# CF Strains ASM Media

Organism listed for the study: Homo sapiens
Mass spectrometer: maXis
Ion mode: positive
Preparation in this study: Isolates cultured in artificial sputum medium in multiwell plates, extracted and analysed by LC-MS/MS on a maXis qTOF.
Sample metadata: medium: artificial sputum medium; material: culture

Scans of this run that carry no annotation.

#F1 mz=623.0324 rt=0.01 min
623.0327(100);
558.0164(30);
541.0236(24);
540.0062(51);
520.0092(15);
478.9673(15);
477.9933(17);
457.9837(10);
456.0433(10);
455.9829(28);
415.9693(25);
413.9769(18);
362.1396(14);
331.9542(10);
291.9415(19);
290.9281(9);
269.9326(18);
249.9034(14);
231.1571(16);
167.0157(14);
140.0706(16)

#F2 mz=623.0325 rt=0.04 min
623.0347(57);
559.0067(12);
558.0687(15);
558.0154(27);
541.1343(13);
541.0068(13);
540.0093(100);
478.9667(13);
477.9906(28);
475.9956(20);
457.9839(11);
394.0199(16);
393.9687(17);
391.9788(12);
330.9962(15);
289.9470(11);
267.9344(13);
245.9319(12);
206.9705(13);
168.0062(15);
126.0004(12);
103.0063(13)

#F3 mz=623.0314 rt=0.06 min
623.0311(65);
620.5992(12);
558.0103(27);
540.0045(100);
478.9779(14);
477.9885(58);
475.9963(18);
455.9883(21);
415.9679(23);
413.9693(13);
393.9604(23);
371.9497(15);
331.9479(24);
269.9374(12)

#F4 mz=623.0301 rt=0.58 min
623.0311(98);
558.0162(22);
540.9985(22);
540.0092(100);
478.9766(21);
477.9936(32);
475.9918(27);
456.0034(27);
416.9541(18);
414.9620(19);
394.9751(16);
393.9678(51);
353.9572(33);
331.9586(31);
329.9567(17);
311.2744(24);
291.9392(17);
269.1329(22);
184.9599(22);
169.0951(21);
169.0047(22);
86.0583(20)

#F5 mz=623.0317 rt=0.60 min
623.0317(100);
559.0189(14);
558.0144(40);
541.0101(24);
540.0031(91);
477.9877(48);
475.9948(25);
455.9894(31);
430.0680(17);
415.9822(15);
413.9783(17);
393.9648(13);
373.9588(24);
368.0418(20);
354.2580(20);
332.0856(17);
281.0474(20);
269.9358(19);
262.9115(18);
254.1575(18);
247.9305(15);
129.1006(38)

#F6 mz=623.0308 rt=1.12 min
623.0361(100);
560.9888(15);
558.0203(33);
540.0051(84);
520.0001(15);
477.9857(76);
470.5312(18);
455.9848(19);
415.9657(15);
413.9792(16);
410.3234(20);
353.9526(24);
330.9456(16);
329.9652(15);
307.0839(16);
265.1046(15);
246.9145(18);
207.9813(15);
184.9681(18);
175.1150(18);
164.9337(17);
147.1135(16)

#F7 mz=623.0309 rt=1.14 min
623.0334(82);
540.0018(100);
503.2301(22);
495.9984(35);
478.9890(30);
477.9881(57);
475.9960(34);
456.0421(25);
455.9957(57);
438.2443(23);
434.2212(21);
415.9727(30);
413.9761(32);
395.9651(23);
393.9729(39);
341.0200(25);
336.1480(24);
312.9957(22);
308.9470(24);
249.0623(21);
133.9149(31);
86.0621(20)

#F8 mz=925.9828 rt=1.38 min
924.0114(34);
923.1595(10);
923.0107(36);
922.0081(100);
921.4617(7);
918.1700(7);
910.5236(8);
880.0784(13);
829.9570(7);
799.0176(10);
790.0191(10);
752.2050(11);
678.0042(13);
586.1187(7);
585.9261(9);
572.7307(8);
572.4691(6);
450.9016(10);
438.9145(8);
353.2637(7);
311.1907(12);
249.0560(7)

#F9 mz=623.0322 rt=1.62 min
623.0365(78);
558.0120(43);
541.0161(15);
540.0046(100);
495.9902(17);
494.0024(29);
477.9862(36);
475.9972(41);
455.9974(21);
415.3117(19);
413.9775(15);
400.3032(17);
393.9717(23);
392.9872(15);
366.9486(16);
354.9373(30);
349.4039(16);
331.9508(20);
305.8767(17);
289.9595(17);
250.0328(16);
247.9313(17)

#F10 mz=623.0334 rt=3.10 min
623.0306(100);
540.0065(92);
510.2639(28);
475.9949(38);
455.9821(56);
416.9677(32);
415.9730(48);
393.9771(30);
377.7260(28);
322.1736(29);
304.6849(30);
297.1233(27);
284.1249(26);
280.0951(28);
244.1301(26);
229.1535(30);
189.0924(59);
171.0784(44);
166.0839(30);
150.0598(28);
147.0797(29);
132.0717(26)

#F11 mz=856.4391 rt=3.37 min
856.4276(29);
760.0377(17);
674.4506(20);
645.3325(18);
644.3293(23);
643.3293(100);
625.3200(17);
594.3041(17);
534.1656(17);
520.2179(16);
496.2761(31);
456.2017(19);
389.2130(15);
346.1045(19);
284.1545(16);
269.1756(16);
247.1305(15);
228.0908(15);
226.1197(16);
186.0403(15);
172.0836(17);
143.1195(20)

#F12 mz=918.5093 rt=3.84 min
918.5092(100);
905.7079(47);
890.6241(36);
787.4256(40);
719.2149(36);
674.3317(47);
672.2325(36);
560.3440(40);
529.2747(36);
511.2436(36);
494.1743(49);
486.2435(36);
456.2026(36);
440.2564(38);
433.2276(39);
384.2066(36);
320.2785(40);
311.1976(36);
254.1544(36);
213.0921(44);
192.0777(49);
115.0398(53)
